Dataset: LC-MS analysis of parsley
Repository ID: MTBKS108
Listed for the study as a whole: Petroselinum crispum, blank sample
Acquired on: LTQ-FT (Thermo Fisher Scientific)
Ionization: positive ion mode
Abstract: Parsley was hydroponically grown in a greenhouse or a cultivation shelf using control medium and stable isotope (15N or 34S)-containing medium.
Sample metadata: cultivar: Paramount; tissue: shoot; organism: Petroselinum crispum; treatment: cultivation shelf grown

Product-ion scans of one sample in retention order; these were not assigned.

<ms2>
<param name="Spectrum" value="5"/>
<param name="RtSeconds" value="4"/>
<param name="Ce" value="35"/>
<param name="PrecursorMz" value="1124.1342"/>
<productMz>895.9266</productMz>
<y>999</y>
</ms2>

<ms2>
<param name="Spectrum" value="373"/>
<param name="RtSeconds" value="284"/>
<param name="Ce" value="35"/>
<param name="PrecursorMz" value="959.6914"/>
<productMz>534.8008</productMz>
<y>999</y>
</ms2>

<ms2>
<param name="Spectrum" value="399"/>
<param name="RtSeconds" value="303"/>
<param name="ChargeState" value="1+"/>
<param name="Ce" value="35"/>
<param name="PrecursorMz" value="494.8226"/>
<productMz>453.9162 437.3580 451.1628 448.7868 465.3769 407.3781 476.1615 482.2990 423.9065 414.2553</productMz>
<y>999 449 356 293 268 222 199 160 150 147</y>
</ms2>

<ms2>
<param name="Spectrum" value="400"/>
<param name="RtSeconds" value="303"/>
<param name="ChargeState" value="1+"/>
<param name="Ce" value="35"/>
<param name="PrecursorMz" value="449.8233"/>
<productMz>408.7690 440.4047 434.2085 359.8083 432.2243 403.2652 431.2112 426.5180 437.8352 419.3305</productMz>
<y>999 384 346 322 313 294 259 218 200 180</y>
</ms2>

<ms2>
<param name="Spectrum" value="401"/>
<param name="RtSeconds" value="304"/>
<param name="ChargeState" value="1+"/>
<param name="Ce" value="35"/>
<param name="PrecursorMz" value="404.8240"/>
<productMz>363.7511 375.3023 387.3033 345.3314 314.9950 385.9616 313.3307 381.2092 360.9080 359.2536</productMz>
<y>999 153 71 68 51 48 43 36 33 31</y>
</ms2>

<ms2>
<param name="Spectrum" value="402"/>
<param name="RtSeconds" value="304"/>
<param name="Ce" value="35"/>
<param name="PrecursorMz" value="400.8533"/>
<productMz>369.2213 382.3271 383.1560 341.2681 384.0121 360.0385 391.4568 326.9815 379.8194 340.3701</productMz>
<y>999 271 257 245 232 231 203 190 185 125</y>
</ms2>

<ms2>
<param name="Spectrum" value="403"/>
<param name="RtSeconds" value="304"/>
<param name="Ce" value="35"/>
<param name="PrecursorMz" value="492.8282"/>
<productMz>451.8301 446.7923 475.2014 403.3832 472.3995 433.6665 474.1048 463.3265 268.0515 461.6923</productMz>
<y>999 729 476 320 304 250 244 234 232 228</y>
</ms2>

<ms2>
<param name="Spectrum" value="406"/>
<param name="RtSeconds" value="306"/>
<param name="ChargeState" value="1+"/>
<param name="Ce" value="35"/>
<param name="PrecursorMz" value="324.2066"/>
<productMz>268.1503 212.0730</productMz>
<y>999 30</y>
</ms2>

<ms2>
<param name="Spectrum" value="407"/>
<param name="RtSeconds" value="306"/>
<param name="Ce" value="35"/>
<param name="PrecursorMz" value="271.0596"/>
<productMz>152.9935 253.0788 229.1372 243.1488 229.9127 225.1414 203.1006 145.1043 120.9277 197.2514</productMz>
<y>999 496 470 287 259 238 196 166 124 111</y>
</ms2>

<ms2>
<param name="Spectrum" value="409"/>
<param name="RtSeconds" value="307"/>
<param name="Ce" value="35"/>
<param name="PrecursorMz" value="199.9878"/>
<productMz>158.9512 181.9814</productMz>
<y>999 17</y>
</ms2>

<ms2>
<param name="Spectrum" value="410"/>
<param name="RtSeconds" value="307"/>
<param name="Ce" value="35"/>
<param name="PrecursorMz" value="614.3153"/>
<productMz>558.9225 595.5172 585.0209 596.8561 585.8718 541.4009 536.1824 429.4142 593.2828 559.8342</productMz>
<y>999 913 750 463 437 404 356 331 331 311</y>
</ms2>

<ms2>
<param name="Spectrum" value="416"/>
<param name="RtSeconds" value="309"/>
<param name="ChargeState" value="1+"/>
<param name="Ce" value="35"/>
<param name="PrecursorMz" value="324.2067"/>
<productMz>268.1332 212.0771</productMz>
<y>999 33</y>
</ms2>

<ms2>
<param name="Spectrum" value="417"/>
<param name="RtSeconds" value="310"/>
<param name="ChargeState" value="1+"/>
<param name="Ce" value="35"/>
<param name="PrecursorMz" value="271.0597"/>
<productMz>153.0229 252.9939 229.9594 225.0958 243.1398 228.9945 203.1179 145.0733 120.8936 185.1938</productMz>
<y>999 578 424 420 337 277 155 143 90 82</y>
</ms2>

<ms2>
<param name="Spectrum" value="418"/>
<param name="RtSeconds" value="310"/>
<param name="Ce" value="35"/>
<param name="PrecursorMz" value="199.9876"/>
<productMz>158.8484 182.0456 111.0825</productMz>
<y>999 12 10</y>
</ms2>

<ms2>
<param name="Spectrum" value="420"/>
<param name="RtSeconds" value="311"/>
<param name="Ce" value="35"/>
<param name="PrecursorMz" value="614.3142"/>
<productMz>603.3116 523.9260 559.8916 586.5427 604.7856 502.0129 527.1612 194.1227 534.1225 591.4203</productMz>
<y>999 590 575 561 508 438 426 413 362 293</y>
</ms2>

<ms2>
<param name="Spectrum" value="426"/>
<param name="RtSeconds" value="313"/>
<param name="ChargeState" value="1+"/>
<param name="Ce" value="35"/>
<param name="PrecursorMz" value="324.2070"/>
<productMz>268.1266 212.1283</productMz>
<y>999 38</y>
</ms2>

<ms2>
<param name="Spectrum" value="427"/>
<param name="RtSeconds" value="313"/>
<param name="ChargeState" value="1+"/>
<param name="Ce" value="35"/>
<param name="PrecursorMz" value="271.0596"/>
<productMz>153.0388 253.1266 228.9969 224.9969 229.9671 203.1028 243.2227 175.1596 154.0550 145.0728</productMz>
<y>999 816 435 432 401 307 204 168 145 134</y>
</ms2>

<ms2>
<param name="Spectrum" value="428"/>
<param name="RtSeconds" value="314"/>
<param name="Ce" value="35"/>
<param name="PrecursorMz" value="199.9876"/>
<productMz>158.9541 157.9146 110.9991</productMz>
<y>999 12 11</y>
</ms2>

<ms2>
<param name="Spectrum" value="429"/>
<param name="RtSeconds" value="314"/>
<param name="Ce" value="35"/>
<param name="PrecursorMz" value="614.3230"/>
<productMz>584.7853 592.5132 568.6163 596.4250 393.4745 450.4466 567.8952 591.4630 604.4380 593.2747</productMz>
<y>999 709 500 499 419 378 345 223 222 213</y>
</ms2>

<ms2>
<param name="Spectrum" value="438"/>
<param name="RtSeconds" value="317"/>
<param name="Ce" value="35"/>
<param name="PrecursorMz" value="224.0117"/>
<productMz>182.9051 207.0056 206.0494 208.0610 204.9829 177.1403 196.0808 200.9892 178.1868 166.9421</productMz>
<y>999 189 126 104 98 70 50 45 42 35</y>
</ms2>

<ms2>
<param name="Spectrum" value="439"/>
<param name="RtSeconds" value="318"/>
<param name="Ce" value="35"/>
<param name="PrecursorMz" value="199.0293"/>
<productMz>157.9583 96.9484 82.9969 111.0130 121.0426 80.9939 95.0038 69.0421 181.0219 106.9871</productMz>
<y>999 211 210 137 136 122 121 117 106 102</y>
</ms2>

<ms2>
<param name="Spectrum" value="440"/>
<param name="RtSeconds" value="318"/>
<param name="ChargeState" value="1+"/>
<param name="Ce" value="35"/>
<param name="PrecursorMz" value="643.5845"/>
<productMz>568.9219 507.0202 497.1047 607.8672 526.7516 536.9186 613.6777 371.2853 625.5905 602.3109</productMz>
<y>999 853 617 601 595 545 529 524 510 422</y>
</ms2>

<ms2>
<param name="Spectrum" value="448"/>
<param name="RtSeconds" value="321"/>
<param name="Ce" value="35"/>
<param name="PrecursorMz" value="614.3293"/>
<productMz>595.5631 573.1456 593.8040 368.9617 540.9946 524.1093 346.2690 584.7014 574.4363 571.4453</productMz>
<y>999 376 293 173 172 170 157 152 141 118</y>
</ms2>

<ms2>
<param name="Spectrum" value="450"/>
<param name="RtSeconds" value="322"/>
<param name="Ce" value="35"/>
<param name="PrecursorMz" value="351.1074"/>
<productMz>187.0910 127.0257 108.9643 333.2041 164.9809 255.1261 242.9867 310.0206 305.2614 146.8960</productMz>
<y>999 872 548 260 237 205 168 164 162 128</y>
</ms2>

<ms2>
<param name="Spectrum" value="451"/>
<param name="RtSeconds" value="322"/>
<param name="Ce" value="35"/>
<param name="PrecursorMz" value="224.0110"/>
<productMz>182.9635 205.0243 206.0748 207.0214 208.1024 200.9788 195.1234 196.2111 208.9176 178.0632</productMz>
<y>999 169 144 113 97 95 49 47 34 29</y>
</ms2>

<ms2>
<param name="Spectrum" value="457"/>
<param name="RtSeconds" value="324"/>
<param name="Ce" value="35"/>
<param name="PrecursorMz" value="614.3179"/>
<productMz>587.1943 604.6774 595.6998 589.4326 592.1166 602.0764 582.5026 521.1234 321.3771 569.2372</productMz>
<y>999 555 402 308 291 290 170 170 163 142</y>
</ms2>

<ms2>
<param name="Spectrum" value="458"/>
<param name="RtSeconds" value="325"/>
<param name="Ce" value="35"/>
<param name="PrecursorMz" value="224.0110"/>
<productMz>182.9599 208.1196 206.1193 207.0363 205.1902 201.0347 196.1413 182.0035 153.1093 195.1158</productMz>
<y>999 131 118 110 101 95 59 55 48 36</y>
</ms2>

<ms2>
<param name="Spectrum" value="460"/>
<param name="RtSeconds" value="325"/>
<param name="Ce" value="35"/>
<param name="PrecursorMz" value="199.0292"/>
<productMz>157.9169 96.9702 82.9910 107.0342 111.0926 80.9946 121.0801 181.0402 69.0521 94.9408</productMz>
<y>999 157 152 120 120 118 111 107 90 86</y>
</ms2>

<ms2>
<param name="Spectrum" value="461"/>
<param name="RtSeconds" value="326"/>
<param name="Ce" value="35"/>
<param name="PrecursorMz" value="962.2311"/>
<productMz>923.4661 929.1353 922.4244 707.9041 883.2840 943.5195 431.1625 937.6787</productMz>
<y>999 905 648 440 434 349 182 164</y>
</ms2>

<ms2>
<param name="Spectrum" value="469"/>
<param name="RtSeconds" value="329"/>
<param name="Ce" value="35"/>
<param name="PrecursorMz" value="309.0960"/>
<productMz>127.0312 291.1033 147.0041 267.8265 262.8081 165.0424 273.0090 197.1092 231.1311 202.9790</productMz>
<y>999 455 327 327 220 203 170 167 161 144</y>
</ms2>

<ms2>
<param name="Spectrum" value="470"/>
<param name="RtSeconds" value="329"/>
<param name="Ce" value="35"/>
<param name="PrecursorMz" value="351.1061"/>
<productMz>187.0159 127.0403 109.0061 333.1071 255.0588 165.0111 304.7979 146.9236 243.0763 273.0957</productMz>
<y>999 986 752 573 429 339 298 272 228 179</y>
</ms2>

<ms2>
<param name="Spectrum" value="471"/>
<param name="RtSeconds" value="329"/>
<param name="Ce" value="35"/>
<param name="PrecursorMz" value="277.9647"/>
<productMz>235.1964 237.0450 259.2284 260.1222 249.2804 232.0370 250.0360 231.1615 189.1101 221.1969</productMz>
<y>999 842 246 213 122 105 94 90 58 57</y>
</ms2>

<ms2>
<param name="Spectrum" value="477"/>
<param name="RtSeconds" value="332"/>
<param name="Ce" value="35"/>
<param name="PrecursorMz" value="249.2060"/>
<productMz>173.0036 114.8710 231.0495 202.9961 175.0159 207.9378 116.9340 205.0348 206.8250 220.9958</productMz>
<y>999 307 278 200 176 145 89 70 69 59</y>
</ms2>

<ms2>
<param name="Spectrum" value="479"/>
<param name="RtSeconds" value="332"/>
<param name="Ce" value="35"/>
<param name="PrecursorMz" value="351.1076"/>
<productMz>126.9859 187.0760 242.8869 333.0838 109.0052 146.9674 255.0695 310.0398 165.1624 307.1657</productMz>
<y>999 907 459 409 397 328 285 233 222 147</y>
</ms2>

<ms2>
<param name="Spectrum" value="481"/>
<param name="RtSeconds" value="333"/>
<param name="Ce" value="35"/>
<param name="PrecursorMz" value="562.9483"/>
<productMz>544.7101 541.8207 539.5616 530.3928 312.2602 553.3182 486.6801 482.8233 542.7552 375.0792</productMz>
<y>999 401 390 384 348 260 254 253 240 236</y>
</ms2>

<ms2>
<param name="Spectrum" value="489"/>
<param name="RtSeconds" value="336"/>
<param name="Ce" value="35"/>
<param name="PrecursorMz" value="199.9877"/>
<productMz>158.8713</productMz>
<y>999</y>
</ms2>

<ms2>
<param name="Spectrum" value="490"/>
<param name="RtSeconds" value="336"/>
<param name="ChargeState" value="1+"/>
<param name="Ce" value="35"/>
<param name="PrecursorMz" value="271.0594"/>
<productMz>152.9897 253.1335 203.0926 229.0921 225.0798 230.0492 243.1834 211.1047 144.9658 215.1889</productMz>
<y>999 629 625 463 386 369 328 123 91 81</y>
</ms2>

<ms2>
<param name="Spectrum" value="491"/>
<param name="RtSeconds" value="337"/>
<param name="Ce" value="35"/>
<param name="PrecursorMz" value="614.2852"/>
<productMz>595.6802 600.9595 586.9195 597.0862 605.4920 572.4514 603.8239 221.0744 531.6148 573.0850</productMz>
<y>999 791 718 709 557 403 349 272 222 198</y>
</ms2>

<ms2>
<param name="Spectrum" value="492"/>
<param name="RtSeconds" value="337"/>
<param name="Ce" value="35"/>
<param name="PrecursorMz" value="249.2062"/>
<productMz>173.0822 115.1188 231.0029 221.0309 203.0778 116.9548 175.0768 207.9314 193.1011 208.9247</productMz>
<y>999 248 234 129 125 124 119 85 72 42</y>
</ms2>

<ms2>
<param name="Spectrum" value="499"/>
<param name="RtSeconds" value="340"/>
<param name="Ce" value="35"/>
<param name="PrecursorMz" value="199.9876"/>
<productMz>158.8697 181.9828</productMz>
<y>999 10</y>
</ms2>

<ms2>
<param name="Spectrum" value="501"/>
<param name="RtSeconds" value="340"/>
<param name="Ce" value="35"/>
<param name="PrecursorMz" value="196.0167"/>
<productMz>154.9617 138.0385 178.0556 138.9819 151.8366 172.8638 150.9899 168.1855 177.0458 84.0509</productMz>
<y>999 399 86 77 57 53 28 28 21 18</y>
</ms2>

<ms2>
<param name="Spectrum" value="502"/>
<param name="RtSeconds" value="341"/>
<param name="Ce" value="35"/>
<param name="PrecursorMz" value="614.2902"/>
<productMz>596.2540 567.6757 572.7773 570.5609 574.3643 578.5043 585.1455 601.4049 514.5941 523.3274</productMz>
<y>999 989 772 674 656 505 403 310 307 254</y>
</ms2>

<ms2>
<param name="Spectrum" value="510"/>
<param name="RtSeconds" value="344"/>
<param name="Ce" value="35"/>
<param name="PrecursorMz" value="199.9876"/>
<productMz>158.8795 176.6473 182.0271</productMz>
<y>999 14 11</y>
</ms2>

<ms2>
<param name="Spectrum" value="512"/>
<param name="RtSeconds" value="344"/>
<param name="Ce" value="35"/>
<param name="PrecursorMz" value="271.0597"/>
<productMz>152.9914 203.0171 253.0273 230.0052 229.0293 225.0931 215.1360 119.0584 211.1023 243.1900</productMz>
<y>999 840 803 690 622 495 317 219 155 125</y>
</ms2>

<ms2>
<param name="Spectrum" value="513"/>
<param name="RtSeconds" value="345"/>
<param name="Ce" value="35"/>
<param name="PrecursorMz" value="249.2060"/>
<productMz>172.9317 230.9542 115.0669 174.9861 203.1223 207.9950 116.9889 193.1143 189.1096 220.9934</productMz>
<y>999 252 210 128 111 90 90 32 32 31</y>
</ms2>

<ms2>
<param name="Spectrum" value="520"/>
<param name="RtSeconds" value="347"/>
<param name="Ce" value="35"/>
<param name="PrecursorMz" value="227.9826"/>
<productMz>186.8663 210.0340 205.0232</productMz>
<y>999 22 11</y>
</ms2>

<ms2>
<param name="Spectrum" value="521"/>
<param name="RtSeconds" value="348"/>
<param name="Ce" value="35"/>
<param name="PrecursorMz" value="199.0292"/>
<productMz>157.9172 83.0510 97.0930 111.0565 106.9394 80.9914 69.0269 94.9344 120.9695 99.9847</productMz>
<y>999 168 153 126 120 112 110 93 86 80</y>
</ms2>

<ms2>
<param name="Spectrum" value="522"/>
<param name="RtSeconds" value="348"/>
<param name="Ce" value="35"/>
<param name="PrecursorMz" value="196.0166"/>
<productMz>154.9251 137.9598 139.0108 178.1091 177.1888 152.0084 167.8109 167.0481 172.9535 163.0578</productMz>
<y>999 665 98 58 44 43 27 21 21 18</y>
</ms2>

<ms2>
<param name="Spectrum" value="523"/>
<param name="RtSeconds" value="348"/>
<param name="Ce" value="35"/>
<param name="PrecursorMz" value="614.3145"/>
<productMz>590.2438 593.0261 291.0552 573.4848 313.3456 596.9822 461.4930 600.3323 523.8359 587.0247</productMz>
<y>999 925 783 654 567 414 389 373 328 306</y>
</ms2>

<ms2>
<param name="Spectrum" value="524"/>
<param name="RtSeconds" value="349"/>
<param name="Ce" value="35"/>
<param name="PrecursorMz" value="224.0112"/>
<productMz>182.8804 206.9707 208.1691 205.1033 206.0220 153.0224 188.0184 195.9365 177.8694 209.2390</productMz>
<y>999 341 190 152 119 63 49 45 32 27</y>
</ms2>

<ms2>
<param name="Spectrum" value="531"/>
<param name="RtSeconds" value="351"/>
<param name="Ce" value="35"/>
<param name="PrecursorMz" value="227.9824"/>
<productMz>186.8876 210.0149 204.9247</productMz>
<y>999 18 17</y>
</ms2>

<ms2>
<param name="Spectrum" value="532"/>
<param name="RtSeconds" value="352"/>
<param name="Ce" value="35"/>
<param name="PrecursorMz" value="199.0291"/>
<productMz>158.0271 97.0636 82.9391 107.0310 111.1087 81.0282 69.0175 121.0252 95.0652 93.0274</productMz>
<y>999 188 188 135 132 130 115 106 94 83</y>
</ms2>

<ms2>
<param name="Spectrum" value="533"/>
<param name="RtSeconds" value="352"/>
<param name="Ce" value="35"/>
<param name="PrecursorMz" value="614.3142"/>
<productMz>592.6890 567.9023 597.5189 426.4157 578.1029 547.8878 572.4744 596.1840 454.0811 573.1408</productMz>
<y>999 928 722 307 307 281 162 147 127 124</y>
</ms2>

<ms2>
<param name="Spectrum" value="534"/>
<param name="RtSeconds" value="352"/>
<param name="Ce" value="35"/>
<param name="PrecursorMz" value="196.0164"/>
<productMz>154.8507 138.0074 139.0671 178.1095 151.9809 172.9166 177.0442 151.0562 184.0889 110.0769</productMz>
<y>999 559 63 63 52 42 34 32 23 22</y>
</ms2>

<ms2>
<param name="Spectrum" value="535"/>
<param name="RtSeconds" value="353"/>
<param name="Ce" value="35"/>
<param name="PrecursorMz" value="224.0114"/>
<productMz>182.9730 208.1467 207.1333 200.8087 153.0546 205.1598 181.0081 178.0995 152.1567 195.0191</productMz>
<y>999 141 123 87 52 48 35 34 33 29</y>
</ms2>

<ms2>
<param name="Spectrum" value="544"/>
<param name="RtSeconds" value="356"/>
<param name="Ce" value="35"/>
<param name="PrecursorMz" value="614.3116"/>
<productMz>595.9089 604.7445 592.5838 585.8364 525.2748 577.6133 609.8412 567.6732 535.0091 583.7573</productMz>
<y>999 454 338 217 214 154 151 145 136 128</y>
</ms2>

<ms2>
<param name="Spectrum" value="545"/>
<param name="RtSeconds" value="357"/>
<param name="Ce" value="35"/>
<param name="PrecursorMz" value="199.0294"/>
<productMz>157.8980 82.9999 96.9944 69.0383 81.0394 95.0358 181.0785 121.0826 111.0804 92.9727</productMz>
<y>999 226 185 116 107 105 103 99 97 94</y>
</ms2>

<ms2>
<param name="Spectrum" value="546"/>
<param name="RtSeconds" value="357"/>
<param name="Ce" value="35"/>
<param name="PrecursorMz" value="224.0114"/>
<productMz>182.8677 207.0847 208.0655 205.1258 200.8188 206.0876 153.1032 179.9894 181.0724 186.9974</productMz>
<y>999 163 139 100 76 74 47 27 26 23</y>
</ms2>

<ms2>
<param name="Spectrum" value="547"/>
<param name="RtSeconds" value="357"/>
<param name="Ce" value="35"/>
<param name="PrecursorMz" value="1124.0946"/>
<productMz>779.4393 993.1873 891.0088 992.1249 765.9787 1044.6538 455.2843</productMz>
<y>999 387 304 258 249 201 176</y>
</ms2>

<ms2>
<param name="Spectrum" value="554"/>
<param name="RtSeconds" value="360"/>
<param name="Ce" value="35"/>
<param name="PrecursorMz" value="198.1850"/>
<productMz>157.0068 97.0345 83.0041 121.0316 94.9689 107.0779 180.1423 81.0078 69.0511 93.0423</productMz>
<y>999 990 982 625 499 494 475 472 404 384</y>
</ms2>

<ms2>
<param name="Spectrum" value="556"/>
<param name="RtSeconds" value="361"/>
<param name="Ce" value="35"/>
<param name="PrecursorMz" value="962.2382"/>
<productMz>943.7719 903.6758 932.3347 924.0358 915.8495 916.7471 881.6679</productMz>
<y>999 575 470 255 210 147 84</y>
</ms2>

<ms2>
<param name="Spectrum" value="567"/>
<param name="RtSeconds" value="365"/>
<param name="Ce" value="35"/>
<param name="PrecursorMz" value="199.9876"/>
<productMz>158.8797</productMz>
<y>999</y>
</ms2>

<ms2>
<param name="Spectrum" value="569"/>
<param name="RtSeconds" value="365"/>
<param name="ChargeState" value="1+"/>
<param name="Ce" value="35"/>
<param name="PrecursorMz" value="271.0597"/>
<productMz>152.9820 203.0819 253.2152 225.1441 229.2292 229.9449 243.1888 211.0627 226.8357 187.0856</productMz>
<y>999 610 537 291 262 251 155 138 113 97</y>
</ms2>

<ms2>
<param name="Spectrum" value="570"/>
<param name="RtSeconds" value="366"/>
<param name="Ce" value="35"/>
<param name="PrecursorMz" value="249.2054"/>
<productMz>173.0310 114.9505 230.9842 116.9551 174.9202 202.9933 207.9505 101.0231 193.1742 221.0974</productMz>
<y>999 275 218 148 122 103 98 57 53 46</y>
</ms2>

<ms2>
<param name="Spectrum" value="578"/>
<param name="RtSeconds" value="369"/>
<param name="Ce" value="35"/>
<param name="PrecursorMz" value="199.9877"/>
<productMz>158.8727</productMz>
<y>999</y>
</ms2>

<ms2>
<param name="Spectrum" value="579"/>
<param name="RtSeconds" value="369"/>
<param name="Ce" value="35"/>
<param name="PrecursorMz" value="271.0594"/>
<productMz>153.0470 203.0573 253.1772 229.0790 229.9692 225.1865 242.8749 211.2216 145.0960 154.1869</productMz>
<y>999 657 599 585 458 372 351 180 144 139</y>
</ms2>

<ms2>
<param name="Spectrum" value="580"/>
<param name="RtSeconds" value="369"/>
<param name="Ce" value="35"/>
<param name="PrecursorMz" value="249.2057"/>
<productMz>173.1510 114.8855 231.0539 116.9722 203.0675 174.9495 100.9208 192.9688 208.0587 221.1322</productMz>
<y>999 366 245 174 163 134 64 58 58 43</y>
</ms2>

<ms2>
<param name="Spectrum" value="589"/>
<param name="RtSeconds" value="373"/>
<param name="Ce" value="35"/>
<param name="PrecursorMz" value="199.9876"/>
<productMz>158.8804 111.1031</productMz>
<y>999 11</y>
</ms2>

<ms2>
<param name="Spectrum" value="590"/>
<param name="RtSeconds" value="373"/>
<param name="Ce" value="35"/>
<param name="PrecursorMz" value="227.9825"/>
<productMz>186.8928 210.0167</productMz>
<y>999 13</y>
</ms2>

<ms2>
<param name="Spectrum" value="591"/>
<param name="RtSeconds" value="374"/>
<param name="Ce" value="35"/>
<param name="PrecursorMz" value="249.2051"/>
<productMz>172.9491 114.8472 231.1269 174.9585 203.1154 116.9788 220.9331 192.9523 207.9901 100.9950</productMz>
<y>999 289 177 146 113 100 78 74 70 58</y>
</ms2>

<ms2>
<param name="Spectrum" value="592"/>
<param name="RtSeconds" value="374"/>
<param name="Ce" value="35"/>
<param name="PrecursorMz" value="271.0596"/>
<productMz>203.0914 152.9713 252.9600 242.9009 225.1663 229.0476 230.0812 215.0252 158.1812 120.8823</productMz>
<y>999 537 454 338 294 294 250 130 101 96</y>
</ms2>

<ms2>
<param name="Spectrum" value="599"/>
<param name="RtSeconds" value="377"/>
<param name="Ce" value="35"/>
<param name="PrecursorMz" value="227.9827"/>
<productMz>186.8548 204.9707 210.0345</productMz>
<y>999 21 18</y>
</ms2>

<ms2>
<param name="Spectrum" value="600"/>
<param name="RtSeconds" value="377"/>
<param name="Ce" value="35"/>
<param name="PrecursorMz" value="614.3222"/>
<productMz>557.1193 572.8884 431.1585 501.4807 570.8969 584.8528 541.7182 574.2853 595.6819 269.2916</productMz>
<y>999 346 306 261 237 221 208 190 168 161</y>
</ms2>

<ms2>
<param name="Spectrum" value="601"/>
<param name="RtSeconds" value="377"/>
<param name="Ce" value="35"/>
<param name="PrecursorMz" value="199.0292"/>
<productMz>157.8549 96.9694 82.9657 111.0097 106.9854 81.0567 94.9932 121.0469 68.9382 92.9338</productMz>
<y>999 185 171 136 134 124 112 100 99 80</y>
</ms2>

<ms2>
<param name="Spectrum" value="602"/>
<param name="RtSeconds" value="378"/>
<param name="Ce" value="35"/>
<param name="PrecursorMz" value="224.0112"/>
<productMz>182.9004 207.0091 208.1410 205.9516 200.7881 205.0950 153.0797 180.1508 195.0555 177.1402</productMz>
<y>999 247 215 134 106 89 64 43 37 32</y>
</ms2>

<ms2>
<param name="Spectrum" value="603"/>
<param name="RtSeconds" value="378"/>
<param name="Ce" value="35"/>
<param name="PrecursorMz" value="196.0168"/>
<productMz>154.9461 137.9830 138.9866 178.0414 151.1865 151.9938 177.0700 172.8813 167.0955 110.0571</productMz>
<y>999 794 124 88 48 41 40 35 26 23</y>
</ms2>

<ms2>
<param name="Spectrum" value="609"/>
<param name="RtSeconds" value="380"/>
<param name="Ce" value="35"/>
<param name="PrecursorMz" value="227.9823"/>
<productMz>186.8570 210.1741 193.2298</productMz>
<y>999 24 19</y>
</ms2>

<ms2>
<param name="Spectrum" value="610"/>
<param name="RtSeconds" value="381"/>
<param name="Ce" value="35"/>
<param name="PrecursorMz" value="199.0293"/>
<productMz>157.9769 97.0274 82.9650 107.0667 121.0423 111.0023 80.9777 68.9927 181.0616 114.0507</productMz>
<y>999 225 168 140 127 119 104 103 92 90</y>
</ms2>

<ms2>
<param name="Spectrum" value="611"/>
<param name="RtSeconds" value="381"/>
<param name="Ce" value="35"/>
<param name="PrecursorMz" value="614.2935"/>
<productMz>595.7470 567.8453 412.4020 561.2658 581.6443 588.8984 482.3892 544.3514 587.0643 583.8301</productMz>
<y>999 666 474 368 352 329 318 292 285 270</y>
</ms2>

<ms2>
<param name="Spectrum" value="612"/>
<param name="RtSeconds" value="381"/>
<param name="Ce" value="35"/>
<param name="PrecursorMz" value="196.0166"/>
<productMz>154.9616 138.0750 139.1030 178.0844 152.0398 133.1248 168.0911 174.9057 166.9725 176.9773</productMz>
<y>999 755 108 69 44 24 19 17 13 12</y>
</ms2>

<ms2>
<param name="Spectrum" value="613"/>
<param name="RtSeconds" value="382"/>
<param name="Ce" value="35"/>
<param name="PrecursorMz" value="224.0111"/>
<productMz>182.8501 208.0951 207.0933 205.0337 196.1153 153.1792 210.0220 179.0999 201.0822 162.9470</productMz>
<y>999 251 244 72 54 42 37 35 30 28</y>
</ms2>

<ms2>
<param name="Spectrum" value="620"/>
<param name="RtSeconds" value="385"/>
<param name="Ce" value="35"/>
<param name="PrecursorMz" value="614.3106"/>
<productMz>596.0346 591.3118 551.8906 593.8592 572.9495 593.2283 527.4866 590.1801 570.8152 587.6403</productMz>
<y>999 434 371 358 355 339 329 302 292 197</y>
</ms2>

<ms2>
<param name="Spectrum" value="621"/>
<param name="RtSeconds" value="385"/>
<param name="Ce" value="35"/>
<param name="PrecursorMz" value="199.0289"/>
<productMz>157.8997 96.9982 82.9840 107.0078 95.1138 121.0904 69.0152 111.1389 181.0841 81.0175</productMz>
<y>999 183 137 115 108 107 100 97 86 79</y>
</ms2>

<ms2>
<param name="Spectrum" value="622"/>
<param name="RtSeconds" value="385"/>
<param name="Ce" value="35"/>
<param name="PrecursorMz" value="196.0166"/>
<productMz>154.8511 138.0209 139.0837 151.9524 148.9654 151.0769 172.8839 110.0409 178.0333 163.0756</productMz>
<y>999 624 89 87 40 39 36 32 30 29</y>
</ms2>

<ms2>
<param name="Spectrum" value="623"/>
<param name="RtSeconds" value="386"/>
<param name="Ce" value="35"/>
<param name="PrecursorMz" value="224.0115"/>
<productMz>182.9739 207.1300 206.1042 208.0071 205.1930 200.8689 153.1148 152.1006 165.1367 195.0891</productMz>
<y>999 197 154 115 111 110 63 58 56 39</y>
</ms2>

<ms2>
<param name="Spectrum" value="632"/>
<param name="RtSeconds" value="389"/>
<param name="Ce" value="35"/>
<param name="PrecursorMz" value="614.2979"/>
<productMz>595.9934 589.4037 568.4163 600.2128 573.7377 358.9887 604.6119 584.2711 572.8154 557.2498</productMz>
<y>999 736 446 423 406 313 312 303 294 266</y>
</ms2>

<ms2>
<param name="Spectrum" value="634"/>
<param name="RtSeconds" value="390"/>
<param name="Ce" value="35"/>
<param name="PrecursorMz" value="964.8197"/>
<productMz>941.6032 946.8242 884.1039 818.3454 875.8245 934.6396</productMz>
<y>999 892 429 311 275 193</y>
</ms2>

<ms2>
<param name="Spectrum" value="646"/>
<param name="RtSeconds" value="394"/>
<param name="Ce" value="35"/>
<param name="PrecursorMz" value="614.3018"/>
<productMz>521.8327 574.7086 567.9097 487.0627 489.3982 596.3249 337.3986 597.2984 572.8931 233.2161</productMz>
<y>999 853 638 574 447 415 376 355 353 264</y>
</ms2>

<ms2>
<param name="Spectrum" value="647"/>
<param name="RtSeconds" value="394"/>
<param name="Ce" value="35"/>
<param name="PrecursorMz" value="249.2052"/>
<productMz>172.9420 115.0236 231.0992 174.9869 117.0156 203.0536 207.9933 101.0558 205.1194 158.9554</productMz>
<y>999 226 184 169 98 91 90 55 38 37</y>
</ms2>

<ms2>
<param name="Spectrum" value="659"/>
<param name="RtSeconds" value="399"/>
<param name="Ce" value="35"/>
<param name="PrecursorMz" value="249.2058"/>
<productMz>172.9988 231.0140 115.0244 175.0019 117.0143 202.9652 220.9766 101.0309 207.9883 187.0964</productMz>
<y>999 275 262 152 149 120 62 55 53 34</y>
</ms2>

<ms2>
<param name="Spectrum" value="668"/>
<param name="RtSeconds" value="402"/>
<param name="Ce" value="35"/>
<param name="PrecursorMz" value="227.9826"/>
<productMz>186.8573 210.0923</productMz>
<y>999 30</y>
</ms2>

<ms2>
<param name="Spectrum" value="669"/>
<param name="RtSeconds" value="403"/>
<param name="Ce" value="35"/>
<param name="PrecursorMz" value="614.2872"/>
<productMz>572.9200 611.0023 601.8718 597.2943 558.4634 533.6589 582.5832 603.0133 554.7169 571.6368</productMz>
<y>999 922 686 627 519 504 459 402 362 328</y>
</ms2>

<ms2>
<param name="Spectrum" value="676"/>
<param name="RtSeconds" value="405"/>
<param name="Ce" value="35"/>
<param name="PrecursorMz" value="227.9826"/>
<productMz>186.8672 204.7661</productMz>
<y>999 16</y>
</ms2>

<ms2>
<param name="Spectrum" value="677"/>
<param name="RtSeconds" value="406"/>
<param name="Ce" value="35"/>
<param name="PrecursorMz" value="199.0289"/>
<productMz>157.9682 96.8814 82.9569 107.0201 111.0718 69.0214 95.0725 81.0368 120.9884 93.0480</productMz>
<y>999 282 274 180 170 137 122 118 110 104</y>
</ms2>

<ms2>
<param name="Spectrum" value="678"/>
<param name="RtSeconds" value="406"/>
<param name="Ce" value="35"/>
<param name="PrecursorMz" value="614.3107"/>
<productMz>572.9759 596.7553 590.5065 358.3835 586.7725 603.5118 592.8242 542.2202 566.0516 553.8550</productMz>
<y>999 782 751 581 515 422 388 362 361 275</y>
</ms2>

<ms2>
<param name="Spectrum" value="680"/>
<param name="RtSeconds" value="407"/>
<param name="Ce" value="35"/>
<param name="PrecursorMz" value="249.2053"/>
<productMz>173.0138 231.1190 114.8800 117.0005 174.9745 203.0746 192.9180 207.9450 100.9356 205.1073</productMz>
<y>999 266 260 125 94 76 60 54 49 37</y>
</ms2>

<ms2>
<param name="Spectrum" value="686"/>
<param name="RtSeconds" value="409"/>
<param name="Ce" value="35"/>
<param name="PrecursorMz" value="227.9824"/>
<productMz>186.8783 210.1418 204.9278</productMz>
<y>999 17 14</y>
</ms2>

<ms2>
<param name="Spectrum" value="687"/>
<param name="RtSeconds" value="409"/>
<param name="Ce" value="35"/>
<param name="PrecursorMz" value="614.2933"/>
<productMz>596.3459 567.7844 599.2762 528.8055 573.0126 595.5255 534.1846 386.7467 589.3851 590.4656</productMz>
<y>999 804 751 693 652 551 503 271 246 107</y>
</ms2>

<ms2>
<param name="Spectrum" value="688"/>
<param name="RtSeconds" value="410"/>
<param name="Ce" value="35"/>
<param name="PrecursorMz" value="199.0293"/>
<productMz>157.9263 83.0482 96.9634 111.0215 121.0070 94.9631 69.0599 107.0638 81.0998 100.1042</productMz>
<y>999 247 221 172 132 131 129 126 118 92</y>
</ms2>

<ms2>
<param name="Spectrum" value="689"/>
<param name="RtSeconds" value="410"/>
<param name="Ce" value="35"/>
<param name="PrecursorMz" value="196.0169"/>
<productMz>154.9294 138.0036 139.1394 177.9347 163.0402 168.1018 177.1893 172.8256 122.0520 167.1449</productMz>
<y>999 851 97 68 42 26 18 17 15 14</y>
</ms2>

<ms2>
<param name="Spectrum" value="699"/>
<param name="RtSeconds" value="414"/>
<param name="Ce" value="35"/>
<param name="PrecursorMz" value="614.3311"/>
<productMz>595.6232 583.9792 568.1073 335.1517 282.0824 572.5172 573.2427 550.7713 405.4806 486.3776</productMz>
<y>999 638 617 486 450 409 369 325 305 276</y>
</ms2>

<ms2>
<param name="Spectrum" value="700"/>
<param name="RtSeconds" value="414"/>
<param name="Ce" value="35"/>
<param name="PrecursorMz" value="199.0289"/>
<productMz>157.9011 82.8890 96.9724 111.0011 106.9650 68.9609 121.0401 81.0077 95.0647 93.0635</productMz>
<y>999 254 246 226 177 169 151 143 138 116</y>
</ms2>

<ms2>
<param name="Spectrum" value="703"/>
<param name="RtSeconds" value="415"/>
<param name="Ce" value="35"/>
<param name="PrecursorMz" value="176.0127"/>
<productMz>157.9590 134.9537 129.9647 148.0142 153.0316 132.9265 120.1266 136.9654 105.9795 154.9762</productMz>
<y>999 417 113 58 45 42 24 23 22 20</y>
</ms2>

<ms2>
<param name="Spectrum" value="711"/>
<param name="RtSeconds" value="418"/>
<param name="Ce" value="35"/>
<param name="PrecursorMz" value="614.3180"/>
<productMz>596.0818 598.4703 538.7067 582.3011 605.0132 572.7451 584.4805 521.8265 533.4650 456.0689</productMz>
<y>999 838 594 375 372 324 294 244 233 146</y>
</ms2>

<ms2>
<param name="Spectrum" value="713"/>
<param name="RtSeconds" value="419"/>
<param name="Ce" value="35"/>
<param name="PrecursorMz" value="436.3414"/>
<productMz>391.1342 279.1070 149.0651 394.3438 389.8525 260.2529 415.7188 372.1927 397.7018 395.0948</productMz>
<y>999 45 35 32 27 26 18 17 16 11</y>
</ms2>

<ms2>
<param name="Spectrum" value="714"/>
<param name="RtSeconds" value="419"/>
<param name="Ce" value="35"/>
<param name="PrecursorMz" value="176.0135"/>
<productMz>158.0086 134.9923 129.9082 152.9865 148.0576 133.0706 145.0158 133.9750 163.8395 119.9344</productMz>
<y>999 279 75 62 52 24 24 24 23 14</y>
</ms2>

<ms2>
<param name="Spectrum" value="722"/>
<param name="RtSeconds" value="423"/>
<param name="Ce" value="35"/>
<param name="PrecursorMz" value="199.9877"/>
<productMz>158.9351 181.9939</productMz>
<y>999 14</y>
</ms2>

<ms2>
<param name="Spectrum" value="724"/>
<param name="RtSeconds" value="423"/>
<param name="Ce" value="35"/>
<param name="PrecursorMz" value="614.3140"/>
<productMz>596.2435 610.5550 595.3188 577.9233 596.9840 573.2780 568.1335 525.3517 532.6171 327.2712</productMz>
<y>999 908 823 779 775 760 526 393 383 376</y>
</ms2>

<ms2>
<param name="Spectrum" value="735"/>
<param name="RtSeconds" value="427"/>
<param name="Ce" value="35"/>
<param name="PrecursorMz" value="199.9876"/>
<productMz>158.8704</productMz>
<y>999</y>
</ms2>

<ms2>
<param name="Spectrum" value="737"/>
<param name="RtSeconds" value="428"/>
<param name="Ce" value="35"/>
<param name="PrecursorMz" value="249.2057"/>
<productMz>173.0964 114.8902 231.0247 116.9753 203.0714 175.1121 207.8772 221.1019 193.1271 101.0669</productMz>
<y>999 412 215 175 115 97 90 68 59 42</y>
</ms2>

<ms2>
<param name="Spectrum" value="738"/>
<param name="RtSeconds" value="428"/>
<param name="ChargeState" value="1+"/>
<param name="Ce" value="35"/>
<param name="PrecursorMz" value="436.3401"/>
<productMz>391.1460 395.2012 417.9180 148.9345 346.2009 354.8201 427.3425 324.9623 419.4326 424.3348</productMz>
<y>999 70 67 39 21 20 16 15 15 13</y>
</ms2>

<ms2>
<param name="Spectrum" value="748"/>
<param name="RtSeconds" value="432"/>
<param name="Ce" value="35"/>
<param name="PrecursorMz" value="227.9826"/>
<productMz>186.9453 209.9807</productMz>
<y>999 21</y>
</ms2>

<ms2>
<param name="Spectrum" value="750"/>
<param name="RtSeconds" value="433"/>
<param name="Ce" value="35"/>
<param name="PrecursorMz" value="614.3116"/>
<productMz>597.3274 575.7204 595.5628 550.2014 529.9074 571.1314 533.0586 539.5705 526.2932 573.2678</productMz>
<y>999 782 753 539 470 245 237 200 189 189</y>
</ms2>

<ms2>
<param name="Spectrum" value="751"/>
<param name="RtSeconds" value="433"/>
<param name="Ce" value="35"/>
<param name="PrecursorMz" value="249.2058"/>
<productMz>173.1113 115.0411 231.1775 116.9706 203.0491 175.0814 207.9250 100.9225 207.0997 193.0795</productMz>
<y>999 411 214 121 112 101 86 71 70 46</y>
</ms2>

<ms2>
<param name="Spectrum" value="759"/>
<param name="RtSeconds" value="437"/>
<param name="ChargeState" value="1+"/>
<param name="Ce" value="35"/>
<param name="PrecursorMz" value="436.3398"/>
<productMz>390.9759 278.8262 395.1598 148.8355 394.2312 425.7506 419.1040 418.0285 260.8971 423.9849</productMz>
<y>999 59 44 33 24 22 20 19 19 18</y>
</ms2>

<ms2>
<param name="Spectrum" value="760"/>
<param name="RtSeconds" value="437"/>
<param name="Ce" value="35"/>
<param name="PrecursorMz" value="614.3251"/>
<productMz>571.9103 505.3570 595.8776 576.4117 588.7766 572.8414 584.4252 534.4636 199.1512 539.6498</productMz>
<y>999 487 375 271 267 238 160 154 143 118</y>
</ms2>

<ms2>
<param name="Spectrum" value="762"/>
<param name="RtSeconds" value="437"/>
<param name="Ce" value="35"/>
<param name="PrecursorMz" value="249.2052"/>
<productMz>172.9458 114.8823 231.0280 174.8526 117.0652 203.1116 221.1606 100.9829 207.9386 193.0228</productMz>
<y>999 287 106 82 73 67 67 60 50 49</y>
</ms2>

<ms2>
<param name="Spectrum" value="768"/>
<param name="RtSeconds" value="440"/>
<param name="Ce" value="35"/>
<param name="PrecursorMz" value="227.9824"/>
<productMz>186.8556 204.8934 182.2115 210.0361</productMz>
<y>999 23 12 11</y>
</ms2>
